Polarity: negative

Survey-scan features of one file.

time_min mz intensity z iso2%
11.66 850.474 2.5e4 - -
11.66 780.564 2.5e4 1 -
11.66 788.552 2.1e4 - -
11.66 834.534 1.8e4 - -
11.66 803.592 1.4e4 - -
11.69 830.596 1.2e5 1 24
11.69 856.612 2.6e4 1 -
11.69 919.640 1.1e4 - -
11.72 702.526 2.3e4 - -
11.75 906.087 2.6e4 - -
11.75 912.657 1.9e4 - -
11.75 911.595 1.2e4 3 -
11.77 908.450 1.3e5 2 -
11.77 907.212 9.4e4 - -
11.77 911.382 1.9e4 2 -
11.77 912.774 1.1e4 3 -
11.80 908.769 1.9e5 1 17
11.80 908.240 1.8e5 1 24
11.80 907.386 1.7e5 1 -
11.80 908.564 1.1e5 3 -
11.80 909.872 5.0e4 1 -
11.80 910.155 3.9e4 1 27
11.80 910.340 3.5e4 1 30
11.80 910.519 2.5e4 2 -
11.80 892.718 1.3e4 - -
11.80 913.674 1.3e4 - -
11.80 912.046 1.1e4 3 -
11.83 907.353 1.9e5 1 73
11.83 907.172 1.9e5 1 -
11.83 907.494 1.7e5 - -
11.83 907.318 1.4e5 - -
11.83 907.282 1.4e5 - -
11.83 907.242 1.3e5 - -
11.83 909.293 1.2e5 2 -
11.83 908.418 1.2e5 2 -
11.83 909.191 1.1e5 3 -
11.83 908.485 1.1e5 2 -
11.83 909.471 8.6e4 1 29
11.83 909.017 8.5e4 3 -
11.83 909.092 6.9e4 3 -
11.83 910.014 5.8e4 1 18
11.83 910.193 5.7e4 1 17
11.83 910.089 5.0e4 2 -
11.83 906.191 2.8e4 - -
11.83 910.406 2.5e4 3 -
11.83 910.982 2.3e4 3 -
11.83 911.550 1.4e4 3 -
11.83 911.417 1.3e4 3 -
11.83 913.003 1.2e4 - -
11.83 911.512 1.2e4 2 -
11.83 911.240 1.2e4 - -
11.86 908.130 1.6e5 1 31
11.86 908.199 1.5e5 3 -
11.86 664.628 1.3e5 1 12
11.86 908.307 1.2e5 - -
11.86 826.682 8.3e4 1 -
11.86 911.263 3.4e4 - -
11.86 986.597 2.8e4 1 -
11.86 905.621 2.8e4 2 -
11.86 910.917 2.5e4 - -
11.86 911.100 2.4e4 1 -
11.86 906.260 2.1e4 - -
11.86 798.607 1.9e4 - -
11.88 241.003 6.4e4 - -
11.88 834.582 4.6e4 1 -
11.88 849.583 3.4e4 1 -
11.88 902.613 3.4e4 - -
11.88 860.598 1.4e4 - -
11.88 911.721 1.3e4 1 -
11.91 908.290 1.7e5 - -
11.91 905.663 4.5e4 - -
11.91 910.265 3.0e4 - -
11.91 688.532 1.6e4 1 -
11.94 822.651 1.6e5 1 -
11.94 814.646 8.6e4 1 18
11.94 817.620 5.5e4 1 21
11.94 768.559 3.5e4 1 -
11.94 878.696 3.0e4 - -
11.94 878.765 1.6e4 - -
11.94 885.647 1.4e4 1 -
11.94 869.683 1.1e4 - -
11.97 780.640 2.0e5 1 17
11.97 840.662 3.0e4 1 21
11.97 795.642 2.2e4 - -
11.97 843.637 2.0e4 1 -
11.97 879.723 1.6e4 - -
11.97 851.885 1.3e4 2 -
11.97 880.741 1.3e4 - -
11.97 758.613 1.2e4 - -
11.97 560.544 1.1e4 - -
11.97 799.608 1.1e4 - -
11.97 852.523 1.0e4 3 -
11.99 851.645 1.3e5 1 12
11.99 715.574 1.1e5 1 11
11.99 775.599 1.1e5 1 16
11.99 744.605 6.0e4 1 -
11.99 835.631 4.5e4 1 -
11.99 744.636 4.4e4 1 38
11.99 744.671 3.7e4 1 -
11.99 477.345 2.4e4 - -
11.99 744.700 2.3e4 - -
11.99 851.818 2.1e4 1 -
11.99 764.565 1.8e4 1 -
11.99 851.852 1.5e4 2 -
11.99 852.492 1.3e4 3 -
11.99 744.734 1.2e4 - -
11.99 852.422 1.1e4 3 -
11.99 744.766 1.1e4 - -
11.99 852.455 1.1e4 3 -
12.02 566.554 1.4e5 1 9
12.02 626.576 7.3e4 1 -
12.02 714.548 5.4e4 - -
12.02 851.751 2.5e4 - -
12.02 832.658 1.8e4 1 -
12.02 877.681 1.1e4 - -
12.05 770.575 1.2e5 1 -
12.05 893.328 4.9e4 - -
12.07 893.257 5.7e4 - -
12.07 894.367 3.0e4 3 -
12.07 819.664 1.3e4 1 -
12.07 889.528 1.2e4 2 -
12.10 892.358 1.3e5 - -
12.10 879.620 7.5e4 - -
12.10 894.271 3.8e4 - -
12.10 896.516 1.1e4 2 -
12.13 893.805 7.0e4 - -
12.13 894.230 5.3e4 2 -
12.13 610.581 4.9e4 1 -
12.13 894.793 4.5e4 - -
12.13 895.068 2.5e4 1 25
12.13 690.538 2.4e4 1 -
12.13 896.336 1.6e4 1 -
12.13 895.749 1.4e4 2 -
12.13 896.787 1.2e4 - -
12.13 889.992 1.2e4 - -
12.16 892.037 2.1e5 - -
12.16 891.492 1.9e5 - -
12.16 892.288 1.8e5 1 20
12.16 891.317 1.6e5 - -
12.16 891.281 1.6e5 - -
12.16 893.699 1.3e5 1 8
12.16 892.248 1.2e5 3 -
12.16 648.633 1.2e5 1 12
12.16 893.014 1.1e5 3 -
12.16 893.054 9.6e4 3 -
12.16 241.003 9.1e4 1 -
12.16 810.687 8.7e4 1 -
12.16 893.450 8.4e4 3 -
12.16 970.602 6.5e4 1 33
12.16 890.375 5.5e4 - -
12.16 893.912 5.5e4 2 -
12.16 894.165 5.0e4 1 27
12.16 893.590 4.8e4 2 -
12.16 320.960 3.0e4 - -
12.16 895.216 1.8e4 2 -
12.16 889.263 1.3e4 - -
12.16 792.675 1.0e4 1 -
12.18 891.352 2.0e5 - -
12.18 891.384 1.9e5 1 -
12.18 892.328 1.6e5 - -
12.18 892.140 1.5e5 3 -
12.18 893.985 6.3e4 1 21
12.18 894.022 6.2e4 1 18
12.18 872.635 5.9e4 - -
12.18 708.655 4.8e4 1 14
12.18 894.339 3.1e4 2 -
12.18 894.557 2.7e4 3 -
12.18 895.280 2.1e4 1 26
12.18 895.316 1.8e4 - -
12.18 895.387 1.7e4 2 -
12.18 889.936 1.6e4 - -
12.18 96.960 1.0e4 - -
12.21 893.085 9.4e4 1 -
12.21 894.057 5.7e4 - -
12.21 741.591 3.2e4 1 17
12.21 894.453 3.2e4 2 -
12.21 889.705 2.5e4 - -
12.21 889.815 1.8e4 - -
12.21 895.422 1.6e4 - -
12.21 870.707 1.3e4 - -
12.21 740.564 1.2e4 - -
12.24 864.593 1.3e5 1 21
12.24 789.654 5.0e4 1 13
12.24 801.615 3.3e4 1 22
12.24 890.094 2.5e4 - -
12.24 895.510 2.2e4 - -
12.24 889.973 2.0e4 - -
12.24 886.614 1.3e4 1 -
12.24 889.553 1.3e4 - -
12.27 863.690 5.4e4 1 22
12.27 622.581 3.9e4 1 -
12.29 891.212 6.9e4 - -
12.29 919.663 4.8e4 - -
12.29 648.599 1.3e4 - -
12.29 917.764 1.0e4 - -
12.32 893.557 5.1e4 - -
12.32 908.813 3.4e4 - -
12.32 870.664 3.0e4 - -
12.32 890.288 2.9e4 - -
12.32 866.677 2.7e4 1 -
